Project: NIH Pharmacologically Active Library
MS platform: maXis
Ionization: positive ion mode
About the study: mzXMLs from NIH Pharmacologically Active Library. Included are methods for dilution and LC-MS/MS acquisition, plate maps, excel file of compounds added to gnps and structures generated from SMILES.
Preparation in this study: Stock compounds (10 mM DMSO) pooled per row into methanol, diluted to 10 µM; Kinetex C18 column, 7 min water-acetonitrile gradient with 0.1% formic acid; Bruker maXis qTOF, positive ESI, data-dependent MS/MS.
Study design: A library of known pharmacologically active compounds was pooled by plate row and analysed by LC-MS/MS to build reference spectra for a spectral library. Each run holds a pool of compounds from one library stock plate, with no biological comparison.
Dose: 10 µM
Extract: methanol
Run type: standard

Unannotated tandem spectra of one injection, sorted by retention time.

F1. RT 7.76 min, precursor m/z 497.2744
(91.048, 37);
(93.069, 39);
(121.014, 37);
(123.127, 46);
(135.118, 39);
(142.072, 45);
(215.009, 38);
(215.085, 39);
(216.790, 39);
(244.247, 53);
(246.807, 50);
(255.195, 39);
(275.203, 39);
(286.251, 42);
(296.264, 38);
(318.794, 54);
(327.114, 39);
(352.263, 39);
(365.314, 41);
(369.214, 46);
(371.300, 39);
(383.826, 39);
(385.227, 38);
(411.272, 43);
(451.306, 45);
(465.234, 38);
(495.374, 100);
(497.276, 96)

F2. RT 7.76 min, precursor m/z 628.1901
(50.907, 26);
(125.944, 29);
(133.083, 30);
(149.055, 33);
(157.896, 26);
(207.032, 73);
(208.062, 25);
(223.061, 95);
(225.044, 48);
(226.051, 28);
(229.156, 24);
(267.001, 41);
(281.053, 66);
(282.042, 28);
(287.008, 31);
(292.191, 28);
(299.062, 69);
(303.069, 26);
(336.117, 26);
(341.020, 45);
(341.392, 26);
(347.249, 28);
(355.066, 100);
(356.071, 42);
(359.027, 30);
(361.038, 24);
(514.360, 26);
(626.409, 41)

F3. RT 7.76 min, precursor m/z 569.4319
(71.001, 26);
(95.086, 24);
(111.089, 27);
(120.074, 25);
(127.065, 25);
(157.102, 50);
(179.990, 21);
(186.869, 28);
(197.941, 27);
(219.178, 25);
(239.175, 27);
(268.130, 23);
(269.138, 25);
(295.319, 29);
(301.308, 27);
(307.205, 76);
(363.267, 50);
(363.301, 24);
(445.196, 23);
(455.362, 22);
(457.219, 29);
(514.378, 23);
(531.399, 24);
(550.349, 31);
(566.623, 25);
(567.361, 100);
(567.462, 30);
(569.435, 46)

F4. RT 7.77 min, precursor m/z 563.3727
(108.082, 11);
(112.951, 12);
(159.046, 14);
(202.892, 13);
(217.145, 13);
(250.996, 10);
(255.135, 16);
(275.061, 10);
(280.788, 13);
(295.227, 11);
(313.074, 12);
(319.178, 11);
(342.794, 15);
(368.124, 10);
(369.213, 12);
(427.123, 16);
(450.283, 10);
(466.252, 14);
(521.367, 13);
(523.395, 15);
(539.278, 13);
(539.435, 11);
(560.492, 13);
(561.352, 12);
(561.389, 21);
(561.400, 17);
(561.464, 13);
(563.375, 100)

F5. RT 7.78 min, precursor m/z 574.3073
(116.015, 81);
(132.115, 26);
(145.098, 23);
(147.115, 36);
(161.136, 34);
(177.057, 23);
(203.107, 25);
(240.955, 43);
(241.959, 23);
(242.989, 26);
(259.167, 35);
(291.126, 27);
(299.058, 26);
(305.074, 35);
(361.136, 42);
(375.107, 23);
(397.162, 23);
(417.207, 26);
(445.195, 100);
(447.192, 29);
(528.618, 23);
(530.329, 26);
(537.173, 23);
(537.300, 28);
(543.265, 68);
(544.280, 25);
(571.395, 24);
(571.465, 27)

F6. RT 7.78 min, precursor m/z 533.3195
(143.015, 39);
(163.108, 23);
(180.888, 32);
(197.035, 25);
(211.087, 23);
(218.829, 27);
(227.075, 24);
(251.056, 24);
(252.041, 24);
(291.055, 25);
(292.076, 24);
(307.101, 31);
(318.798, 24);
(330.094, 23);
(347.142, 38);
(357.181, 23);
(363.806, 24);
(369.186, 23);
(399.411, 23);
(485.450, 25);
(493.367, 29);
(496.391, 26);
(513.354, 23);
(522.504, 24);
(522.595, 29);
(531.404, 24);
(531.456, 40);
(533.322, 100)

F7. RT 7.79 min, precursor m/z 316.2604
(103.090, 13);
(106.064, 11);
(136.112, 9);
(145.077, 11);
(152.997, 9);
(160.112, 10);
(172.113, 12);
(174.090, 12);
(184.128, 10);
(188.104, 11);
(216.146, 11);
(221.119, 10);
(222.136, 9);
(230.154, 22);
(231.163, 11);
(244.169, 9);
(246.176, 12);
(247.189, 10);
(268.186, 10);
(285.141, 14);
(286.214, 17);
(287.201, 14);
(300.232, 79);
(301.239, 27);
(302.079, 10);
(302.238, 10);
(314.244, 9);
(316.262, 100)

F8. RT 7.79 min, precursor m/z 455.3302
(142.072, 13);
(150.143, 17);
(170.997, 13);
(173.130, 14);
(181.081, 18);
(184.899, 15);
(191.182, 11);
(224.056, 15);
(228.141, 16);
(229.201, 12);
(233.226, 11);
(243.191, 17);
(244.144, 14);
(246.195, 15);
(271.317, 11);
(281.174, 12);
(295.022, 16);
(303.304, 12);
(316.308, 15);
(340.223, 14);
(347.171, 13);
(413.260, 14);
(415.270, 15);
(438.323, 11);
(452.448, 14);
(453.283, 12);
(453.533, 25);
(455.333, 100)

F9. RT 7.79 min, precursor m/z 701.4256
(117.092, 19);
(154.060, 22);
(158.964, 26);
(192.179, 20);
(226.949, 18);
(227.195, 20);
(240.205, 18);
(295.118, 21);
(315.314, 22);
(339.204, 18);
(358.232, 29);
(361.025, 19);
(369.373, 25);
(375.099, 24);
(450.964, 23);
(544.398, 20);
(546.280, 20);
(605.370, 18);
(612.418, 19);
(645.369, 27);
(647.367, 35);
(649.322, 22);
(662.940, 25);
(696.716, 19);
(699.420, 62);
(699.467, 38);
(699.527, 19);
(701.431, 100)

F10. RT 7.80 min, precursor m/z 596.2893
(105.033, 6);
(138.004, 7);
(147.122, 9);
(160.099, 6);
(160.124, 7);
(180.105, 7);
(213.116, 7);
(246.173, 8);
(257.237, 6);
(282.140, 6);
(297.883, 6);
(309.118, 18);
(309.145, 7);
(310.126, 6);
(317.137, 8);
(347.164, 6);
(348.162, 7);
(351.673, 7);
(372.152, 6);
(375.199, 8);
(498.275, 11);
(537.320, 6);
(545.866, 7);
(553.505, 7);
(584.019, 6);
(593.630, 9);
(594.339, 8);
(596.293, 100)

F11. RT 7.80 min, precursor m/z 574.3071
(87.952, 23);
(116.015, 52);
(117.042, 30);
(121.106, 19);
(137.138, 20);
(147.112, 35);
(175.063, 19);
(240.962, 35);
(242.986, 29);
(259.172, 42);
(292.092, 19);
(347.127, 24);
(361.138, 23);
(368.137, 19);
(397.183, 24);
(404.195, 24);
(417.186, 22);
(419.185, 20);
(431.524, 21);
(445.198, 29);
(446.204, 20);
(488.221, 27);
(533.392, 19);
(535.509, 22);
(537.307, 100);
(543.261, 20);
(546.378, 26);
(571.875, 27)

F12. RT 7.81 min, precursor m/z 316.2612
(78.987, 10);
(85.959, 16);
(96.866, 10);
(105.068, 9);
(123.081, 15);
(135.085, 10);
(136.110, 10);
(142.084, 13);
(148.113, 12);
(163.110, 11);
(194.101, 10);
(197.081, 16);
(230.152, 24);
(231.055, 13);
(232.164, 13);
(233.174, 13);
(252.946, 11);
(259.922, 10);
(259.964, 10);
(260.059, 17);
(262.052, 16);
(271.786, 11);
(275.180, 11);
(285.214, 12);
(291.175, 10);
(300.231, 41);
(301.230, 32);
(316.261, 100)

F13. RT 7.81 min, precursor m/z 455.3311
(107.083, 17);
(132.090, 19);
(140.841, 23);
(161.986, 17);
(165.882, 16);
(174.124, 16);
(181.089, 15);
(190.027, 16);
(191.016, 13);
(192.135, 18);
(196.977, 17);
(201.051, 16);
(206.021, 16);
(223.932, 14);
(227.922, 16);
(236.107, 20);
(239.998, 16);
(248.989, 17);
(256.972, 16);
(269.282, 14);
(297.138, 15);
(339.002, 20);
(357.008, 14);
(390.063, 15);
(390.995, 18);
(392.039, 14);
(453.308, 15);
(455.336, 100)

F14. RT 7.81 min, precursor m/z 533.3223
(142.984, 52);
(143.011, 68);
(157.146, 41);
(197.052, 56);
(197.127, 52);
(212.887, 41);
(215.085, 54);
(223.056, 44);
(249.183, 52);
(253.104, 44);
(291.069, 45);
(316.793, 61);
(329.089, 47);
(347.139, 79);
(363.791, 64);
(364.159, 45);
(365.185, 52);
(381.801, 42);
(403.201, 100);
(451.323, 73);
(458.749, 66);
(459.268, 47);
(468.705, 65);
(495.367, 42);
(513.421, 45);
(530.404, 47);
(531.316, 64);
(531.399, 54)

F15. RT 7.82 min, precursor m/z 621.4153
(93.057, 16);
(108.082, 28);
(180.878, 22);
(230.151, 15);
(240.956, 35);
(242.952, 28);
(252.038, 25);
(262.170, 18);
(292.092, 15);
(328.148, 19);
(336.763, 15);
(347.208, 18);
(377.032, 24);
(402.244, 13);
(402.272, 14);
(439.319, 16);
(453.185, 15);
(505.331, 14);
(537.385, 16);
(558.362, 13);
(577.336, 18);
(580.345, 12);
(580.379, 24);
(617.462, 15);
(618.424, 17);
(619.395, 16);
(619.739, 16);
(621.416, 100)

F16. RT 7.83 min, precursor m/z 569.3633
(137.129, 100);
(157.099, 73);
(158.965, 69);
(181.102, 51);
(205.198, 78);
(214.933, 53);
(219.168, 67);
(239.138, 45);
(249.127, 75);
(257.930, 56);
(265.075, 51);
(276.151, 71);
(307.195, 53);
(308.204, 73);
(348.244, 56);
(363.247, 60);
(364.250, 78);
(365.961, 69);
(369.201, 64);
(373.001, 87);
(400.247, 80);
(488.322, 78);
(495.478, 47);
(508.190, 84);
(567.192, 49);
(567.272, 42);
(567.354, 56);
(569.362, 93)

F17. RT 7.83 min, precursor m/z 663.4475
(121.011, 38);
(201.087, 53);
(269.119, 45);
(288.281, 40);
(289.105, 39);
(327.074, 40);
(345.157, 40);
(345.767, 35);
(363.172, 42);
(383.145, 52);
(440.183, 41);
(440.223, 56);
(442.035, 36);
(495.267, 38);
(496.261, 41);
(549.261, 68);
(551.324, 98);
(552.314, 43);
(552.332, 65);
(556.243, 42);
(570.458, 36);
(607.389, 100);
(607.453, 36);
(608.395, 44);
(609.398, 57);
(625.420, 39);
(661.393, 45);
(663.444, 59)

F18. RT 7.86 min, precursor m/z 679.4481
(95.084, 33);
(118.137, 32);
(173.130, 39);
(243.951, 35);
(285.137, 37);
(315.247, 44);
(364.159, 36);
(383.141, 36);
(399.112, 32);
(408.262, 33);
(455.186, 60);
(455.242, 32);
(456.181, 30);
(465.298, 31);
(495.194, 35);
(511.254, 50);
(537.396, 39);
(539.361, 31);
(551.320, 33);
(565.325, 37);
(570.405, 35);
(591.440, 40);
(601.341, 33);
(612.215, 37);
(663.437, 37);
(677.432, 90);
(677.451, 52);
(679.453, 100)

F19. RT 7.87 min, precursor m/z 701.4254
(119.090, 38);
(135.002, 30);
(151.156, 26);
(157.986, 28);
(161.108, 27);
(208.047, 29);
(217.101, 23);
(226.215, 25);
(227.961, 27);
(241.103, 26);
(281.065, 26);
(285.998, 26);
(341.987, 30);
(388.998, 29);
(414.232, 26);
(420.947, 30);
(482.813, 23);
(494.406, 26);
(537.406, 28);
(607.109, 25);
(645.361, 61);
(645.411, 28);
(648.364, 36);
(677.459, 28);
(684.518, 28);
(698.951, 24);
(699.451, 52);
(701.425, 100)

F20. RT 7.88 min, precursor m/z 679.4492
(98.983, 26);
(217.039, 25);
(245.172, 23);
(267.004, 27);
(275.936, 34);
(308.938, 36);
(318.112, 25);
(329.197, 26);
(330.242, 25);
(383.120, 26);
(384.136, 26);
(455.190, 35);
(455.229, 26);
(471.341, 27);
(493.252, 27);
(495.275, 43);
(511.265, 57);
(512.271, 51);
(537.411, 27);
(552.336, 43);
(567.321, 43);
(568.315, 41);
(588.230, 24);
(607.388, 43);
(676.415, 26);
(676.936, 32);
(677.467, 40);
(679.453, 100)

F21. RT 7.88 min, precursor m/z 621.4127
(105.984, 14);
(131.076, 20);
(153.147, 17);
(169.154, 15);
(205.009, 17);
(222.085, 14);
(266.009, 14);
(284.915, 14);
(317.122, 15);
(337.146, 14);
(340.355, 15);
(357.087, 14);
(373.166, 14);
(377.222, 15);
(383.136, 14);
(398.345, 15);
(400.270, 18);
(405.155, 15);
(411.114, 14);
(498.375, 17);
(502.453, 15);
(511.240, 15);
(537.394, 16);
(577.352, 15);
(606.570, 15);
(618.337, 14);
(618.445, 20);
(621.413, 100)

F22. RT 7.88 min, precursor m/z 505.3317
(123.121, 35);
(143.010, 38);
(146.097, 45);
(150.106, 39);
(155.070, 41);
(163.140, 32);
(165.083, 35);
(174.134, 28);
(177.162, 34);
(214.166, 32);
(231.121, 32);
(237.148, 35);
(245.137, 38);
(257.186, 31);
(290.964, 31);
(314.219, 40);
(327.308, 35);
(329.244, 28);
(419.225, 41);
(447.357, 30);
(460.848, 28);
(469.360, 28);
(469.394, 36);
(484.429, 37);
(492.284, 28);
(502.382, 48);
(503.492, 30);
(505.336, 100)

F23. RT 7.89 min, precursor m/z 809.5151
(147.088, 21);
(164.999, 17);
(198.059, 19);
(220.043, 20);
(221.836, 19);
(234.977, 23);
(273.104, 17);
(278.070, 19);
(294.027, 37);
(309.082, 17);
(320.042, 21);
(323.151, 19);
(339.034, 17);
(360.714, 17);
(448.249, 19);
(457.298, 19);
(476.202, 17);
(478.272, 17);
(485.272, 21);
(518.321, 17);
(680.400, 25);
(703.826, 23);
(735.972, 22);
(791.500, 24);
(792.510, 28);
(793.512, 22);
(804.196, 18);
(809.511, 100)

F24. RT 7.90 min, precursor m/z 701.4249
(163.148, 18);
(167.074, 16);
(204.019, 17);
(231.179, 16);
(247.211, 16);
(277.148, 22);
(279.126, 15);
(293.243, 15);
(312.282, 19);
(340.194, 17);
(340.285, 17);
(367.688, 16);
(416.316, 19);
(448.288, 22);
(455.213, 16);
(645.359, 51);
(658.497, 17);
(659.287, 23);
(659.329, 17);
(663.493, 17);
(669.860, 19);
(678.916, 17);
(681.548, 16);
(685.430, 17);
(698.645, 18);
(698.961, 16);
(699.440, 19);
(701.430, 100)

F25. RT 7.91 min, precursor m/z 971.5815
(219.172, 11);
(260.177, 9);
(290.180, 7);
(369.207, 17);
(537.396, 13);
(538.389, 9);
(570.361, 12);
(685.434, 12);
(830.485, 9);
(857.427, 21);
(858.446, 13);
(859.456, 14);
(860.465, 7);
(869.521, 20);
(870.536, 14);
(871.531, 8);
(895.491, 18);
(896.511, 19);
(897.516, 100);
(898.509, 50);
(899.520, 9);
(900.534, 9);
(915.516, 21);
(938.591, 13);
(939.593, 8);
(953.579, 17);
(955.581, 9);
(971.596, 33)

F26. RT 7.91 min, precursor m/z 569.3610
(95.080, 24);
(142.074, 27);
(142.939, 23);
(163.118, 34);
(163.912, 24);
(179.104, 26);
(189.164, 31);
(194.085, 36);
(207.984, 23);
(225.154, 23);
(248.229, 28);
(251.151, 25);
(266.198, 26);
(273.100, 28);
(329.176, 26);
(339.079, 24);
(361.248, 27);
(367.249, 23);
(369.211, 52);
(441.220, 28);
(453.350, 24);
(481.254, 26);
(497.269, 32);
(497.427, 23);
(550.503, 29);
(567.366, 42);
(567.456, 49);
(569.358, 100)

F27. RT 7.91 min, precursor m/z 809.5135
(118.982, 21);
(220.088, 18);
(234.059, 32);
(240.982, 20);
(245.079, 20);
(246.089, 25);
(254.118, 21);
(263.036, 21);
(263.092, 18);
(270.063, 18);
(294.209, 19);
(295.114, 18);
(345.171, 19);
(376.395, 19);
(446.230, 34);
(447.224, 30);
(473.374, 21);
(478.267, 25);
(485.275, 39);
(603.471, 20);
(731.473, 23);
(734.431, 24);
(791.500, 64);
(792.523, 34);
(793.526, 19);
(806.499, 31);
(807.478, 40);
(809.518, 100)

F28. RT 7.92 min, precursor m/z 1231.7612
(219.175, 10);
(369.202, 15);
(427.244, 19);
(631.390, 16);
(685.423, 12);
(686.427, 10);
(703.414, 31);
(704.414, 17);
(719.426, 12);
(866.538, 11);
(937.574, 25);
(938.517, 11);
(938.578, 12);
(954.561, 14);
(980.584, 11);
(994.603, 29);
(995.607, 17);
(1155.687, 11);
(1156.694, 16);
(1158.684, 13);
(1175.697, 12);
(1183.748, 14);
(1184.748, 12);
(1197.761, 11);
(1198.756, 83);
(1199.765, 63);
(1200.771, 35);
(1231.765, 100)

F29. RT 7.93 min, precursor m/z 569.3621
(107.087, 53);
(122.096, 41);
(123.116, 42);
(125.105, 38);
(211.243, 40);
(221.803, 39);
(238.954, 45);
(255.163, 48);
(284.284, 49);
(285.265, 38);
(291.181, 52);
(295.158, 41);
(329.161, 40);
(338.258, 39);
(370.203, 55);
(372.178, 42);
(401.183, 41);
(443.421, 44);
(466.084, 39);
(481.419, 45);
(489.409, 40);
(497.281, 60);
(527.465, 46);
(528.292, 45);
(553.425, 46);
(567.371, 75);
(567.446, 100);
(569.365, 75)

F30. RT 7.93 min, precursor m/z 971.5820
(369.199, 14);
(370.212, 17);
(443.241, 23);
(473.243, 16);
(526.505, 15);
(537.388, 14);
(569.354, 16);
(677.345, 14);
(677.405, 21);
(678.385, 16);
(685.431, 21);
(694.375, 19);
(695.360, 22);
(703.411, 20);
(734.446, 21);
(839.444, 16);
(897.523, 38);
(898.527, 20);
(923.550, 14);
(924.554, 16);
(938.591, 91);
(938.674, 17);
(939.579, 34);
(940.595, 21);
(953.563, 15);
(954.599, 15);
(969.587, 15);
(971.573, 100)

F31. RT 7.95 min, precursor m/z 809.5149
(110.036, 15);
(150.128, 24);
(188.070, 16);
(228.165, 13);
(231.127, 14);
(245.078, 15);
(246.060, 14);
(246.082, 19);
(277.046, 14);
(293.077, 14);
(305.179, 13);
(316.109, 13);
(374.281, 13);
(412.908, 17);
(428.432, 13);
(438.797, 13);
(444.733, 13);
(446.240, 14);
(447.243, 13);
(518.285, 13);
(519.336, 13);
(560.254, 15);
(583.994, 14);
(734.450, 15);
(735.445, 13);
(766.432, 14);
(791.488, 26);
(809.510, 100)

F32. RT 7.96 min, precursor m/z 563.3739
(73.009, 50);
(108.847, 42);
(157.006, 51);
(157.051, 42);
(171.127, 43);
(195.062, 41);
(201.033, 47);
(203.079, 50);
(212.770, 44);
(219.176, 42);
(288.859, 44);
(329.110, 43);
(354.238, 49);
(361.376, 51);
(362.277, 44);
(362.959, 47);
(369.197, 57);
(369.221, 43);
(405.347, 48);
(425.331, 42);
(436.187, 42);
(523.349, 42);
(525.414, 47);
(543.390, 49);
(559.505, 49);
(560.843, 56);
(561.489, 100);
(561.861, 50)

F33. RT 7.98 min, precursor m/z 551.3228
(115.961, 7);
(117.961, 8);
(121.099, 9);
(160.104, 9);
(171.067, 8);
(173.132, 7);
(177.115, 7);
(183.111, 8);
(188.945, 7);
(189.131, 8);
(202.164, 7);
(207.027, 9);
(216.910, 8);
(219.164, 8);
(240.995, 8);
(267.010, 8);
(269.223, 8);
(291.120, 7);
(297.234, 7);
(333.201, 8);
(388.335, 7);
(453.965, 8);
(508.368, 10);
(509.381, 22);
(518.733, 9);
(533.819, 7);
(548.395, 7);
(551.324, 100)

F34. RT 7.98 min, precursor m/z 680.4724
(147.119, 15);
(150.133, 15);
(307.116, 19);
(327.078, 23);
(377.245, 16);
(383.143, 29);
(384.146, 15);
(437.206, 15);
(439.200, 50);
(440.199, 34);
(444.125, 15);
(488.339, 15);
(495.132, 15);
(495.267, 90);
(496.260, 57);
(511.312, 15);
(540.619, 17);
(551.324, 100);
(552.336, 55);
(564.393, 15);
(607.389, 53);
(608.392, 27);
(663.451, 34);
(664.448, 16);
(664.487, 22);
(677.450, 17);
(678.436, 18);
(678.941, 16)

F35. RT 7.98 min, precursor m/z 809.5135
(64.096, 19);
(145.076, 32);
(146.111, 19);
(147.093, 20);
(148.108, 23);
(149.088, 22);
(149.132, 20);
(150.131, 21);
(209.050, 28);
(212.086, 19);
(214.041, 19);
(231.112, 25);
(266.090, 25);
(281.211, 21);
(292.046, 22);
(307.024, 19);
(351.247, 20);
(551.294, 20);
(566.295, 25);
(576.362, 19);
(641.938, 20);
(659.510, 19);
(734.427, 23);
(752.429, 23);
(783.726, 20);
(791.508, 53);
(792.506, 57);
(809.516, 100)

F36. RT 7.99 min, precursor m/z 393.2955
(85.924, 24);
(107.085, 27);
(115.966, 30);
(118.121, 20);
(121.029, 21);
(123.034, 19);
(132.081, 21);
(132.111, 22);
(149.021, 100);
(150.023, 20);
(165.063, 24);
(191.168, 21);
(220.194, 21);
(222.150, 24);
(227.931, 19);
(238.166, 25);
(267.007, 29);
(271.124, 27);
(281.158, 22);
(281.185, 39);
(282.217, 24);
(283.013, 20);
(290.211, 22);
(338.210, 26);
(348.225, 22);
(376.205, 24);
(377.229, 25);
(378.192, 23)

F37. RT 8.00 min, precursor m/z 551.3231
(93.072, 14);
(115.964, 18);
(128.959, 15);
(162.904, 14);
(175.018, 14);
(186.893, 17);
(187.048, 14);
(196.946, 15);
(200.053, 14);
(219.164, 14);
(221.143, 14);
(270.151, 15);
(274.187, 13);
(279.166, 15);
(294.703, 15);
(299.073, 14);
(324.268, 16);
(349.280, 18);
(412.208, 15);
(413.272, 15);
(454.308, 16);
(496.289, 16);
(509.380, 17);
(511.344, 14);
(513.417, 14);
(548.443, 14);
(549.461, 14);
(551.322, 100)

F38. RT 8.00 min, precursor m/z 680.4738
(225.115, 12);
(251.044, 13);
(292.235, 10);
(293.154, 12);
(327.078, 14);
(383.139, 35);
(385.153, 11);
(413.266, 12);
(439.203, 52);
(443.245, 12);
(481.804, 11);
(495.262, 100);
(496.267, 72);
(506.983, 11);
(511.290, 12);
(551.327, 64);
(552.328, 26);
(553.328, 13);
(607.384, 33);
(608.386, 29);
(609.358, 10);
(609.395, 10);
(653.401, 12);
(658.406, 12);
(663.448, 17);
(677.456, 12);
(677.697, 12);
(677.791, 11)

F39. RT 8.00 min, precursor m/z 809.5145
(50.036, 15);
(60.898, 21);
(145.077, 18);
(147.086, 26);
(149.025, 15);
(149.110, 20);
(177.181, 16);
(184.885, 15);
(190.060, 16);
(202.903, 16);
(213.139, 15);
(263.149, 21);
(293.147, 19);
(361.189, 29);
(393.305, 15);
(413.276, 18);
(417.266, 16);
(473.329, 22);
(474.375, 17);
(480.817, 16);
(489.272, 19);
(491.295, 16);
(537.412, 17);
(734.427, 23);
(765.848, 18);
(767.352, 17);
(807.467, 27);
(809.516, 100)

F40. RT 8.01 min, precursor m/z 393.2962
(121.027, 8);
(149.023, 100);
(150.025, 19);
(151.028, 4);
(281.167, 9);
(282.172, 4);
(393.296, 17)

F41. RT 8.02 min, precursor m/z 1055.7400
(393.295, 54);
(394.298, 14);
(685.433, 100);
(686.437, 49);
(687.441, 13)

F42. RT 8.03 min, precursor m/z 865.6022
(135.007, 3);
(201.125, 3);
(202.121, 3);
(204.161, 3);
(206.195, 3);
(219.223, 3);
(326.012, 3);
(342.193, 3);
(369.698, 3);
(383.151, 3);
(393.295, 62);
(393.351, 6);
(394.300, 22);
(395.291, 5);
(408.004, 3);
(414.269, 4);
(445.279, 4);
(494.574, 4);
(495.145, 3);
(495.297, 100);
(496.299, 45);
(497.299, 11);
(497.399, 3);
(531.316, 3);
(551.323, 3);
(587.395, 3);
(746.495, 4);
(836.240, 3)

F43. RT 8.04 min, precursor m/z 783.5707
(59.940, 4);
(70.036, 5);
(107.070, 7);
(122.096, 100);
(123.092, 29);
(124.084, 25);
(199.057, 5);
(281.175, 5);
(292.306, 4);
(301.142, 12);
(383.121, 5);
(393.296, 56);
(394.297, 22);
(413.263, 41);
(414.264, 21);
(439.200, 15);
(449.257, 5);
(495.265, 13);
(496.269, 7);
(496.308, 4);
(551.330, 12);
(552.331, 11);
(607.387, 9);
(608.369, 9);
(608.380, 5);
(608.395, 7);
(685.424, 4);
(699.507, 5)

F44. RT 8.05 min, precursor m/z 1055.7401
(393.297, 62);
(394.297, 16);
(395.306, 3);
(685.433, 100);
(686.436, 50);
(687.446, 13);
(688.451, 5);
(703.451, 3)

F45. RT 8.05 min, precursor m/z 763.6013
(100.079, 61);
(102.124, 44);
(105.072, 45);
(131.065, 52);
(164.922, 41);
(184.887, 43);
(225.046, 53);
(259.127, 40);
(264.065, 44);
(268.000, 46);
(298.157, 46);
(363.164, 44);
(383.125, 78);
(393.304, 100);
(413.255, 44);
(415.265, 54);
(439.196, 84);
(551.324, 58);
(554.362, 45);
(601.365, 42);
(607.386, 66);
(664.446, 53);
(666.286, 45);
(685.435, 65);
(725.376, 59);
(728.994, 42);
(760.520, 47);
(761.539, 42)

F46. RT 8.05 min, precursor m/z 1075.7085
(113.103, 4);
(148.079, 4);
(189.012, 7);
(282.063, 5);
(298.873, 4);
(303.034, 4);
(328.970, 4);
(369.962, 4);
(411.828, 4);
(412.313, 5);
(413.264, 35);
(414.268, 9);
(414.375, 4);
(415.262, 5);
(415.304, 7);
(417.299, 4);
(417.374, 5);
(418.994, 5);
(471.241, 4);
(475.989, 4);
(609.391, 5);
(645.366, 5);
(685.431, 100);
(685.524, 5);
(686.439, 47);
(687.450, 9);
(701.438, 4);
(703.438, 6)

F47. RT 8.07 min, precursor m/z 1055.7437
(83.084, 18);
(158.953, 29);
(197.977, 23);
(259.916, 17);
(305.314, 15);
(317.210, 16);
(336.339, 19);
(340.278, 18);
(377.287, 18);
(390.284, 25);
(390.337, 17);
(391.290, 24);
(392.315, 23);
(393.289, 18);
(394.302, 45);
(395.168, 41);
(396.152, 22);
(396.397, 16);
(397.294, 32);
(397.322, 21);
(398.305, 18);
(451.183, 18);
(563.221, 20);
(685.432, 100);
(686.437, 48);
(687.441, 17);
(688.444, 18);
(968.581, 16)

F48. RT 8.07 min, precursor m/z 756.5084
(81.065, 17);
(94.066, 75);
(95.058, 20);
(98.072, 19);
(117.092, 17);
(169.076, 18);
(276.151, 16);
(294.126, 16);
(299.052, 17);
(372.178, 17);
(388.021, 18);
(389.119, 18);
(424.268, 17);
(439.201, 35);
(443.144, 15);
(497.287, 35);
(498.280, 16);
(563.372, 15);
(589.490, 16);
(606.407, 17);
(685.337, 19);
(685.430, 93);
(686.440, 100);
(687.443, 33);
(693.409, 15);
(700.450, 17);
(712.665, 17);
(756.502, 25)

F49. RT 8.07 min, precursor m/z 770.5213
(83.046, 10);
(105.072, 14);
(107.077, 9);
(108.028, 13);
(108.079, 100);
(109.078, 17);
(213.002, 8);
(236.847, 9);
(361.868, 9);
(412.988, 11);
(437.297, 10);
(438.287, 9);
(439.206, 8);
(440.270, 8);
(495.264, 10);
(496.271, 11);
(513.417, 9);
(513.898, 9);
(582.499, 9);
(607.408, 12);
(661.428, 9);
(663.415, 9);
(680.415, 9);
(683.153, 9);
(685.432, 32);
(686.413, 28);
(699.076, 8);
(751.141, 8)

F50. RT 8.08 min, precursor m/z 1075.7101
(254.308, 11);
(301.144, 15);
(340.678, 12);
(341.016, 12);
(369.797, 11);
(394.303, 12);
(409.292, 12);
(410.162, 11);
(410.251, 18);
(410.355, 13);
(411.308, 40);
(411.337, 13);
(413.269, 43);
(413.325, 23);
(414.203, 12);
(414.271, 35);
(414.406, 11);
(414.985, 11);
(415.311, 26);
(417.015, 13);
(417.325, 13);
(418.992, 11);
(419.306, 14);
(521.220, 12);
(663.461, 11);
(685.427, 100);
(686.436, 73);
(687.443, 14)

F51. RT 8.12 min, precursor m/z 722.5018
(383.141, 3);
(439.202, 5);
(440.207, 3);
(495.264, 11);
(496.266, 4);
(551.325, 8);
(552.325, 4);
(607.388, 6);
(685.435, 100);
(686.437, 19)
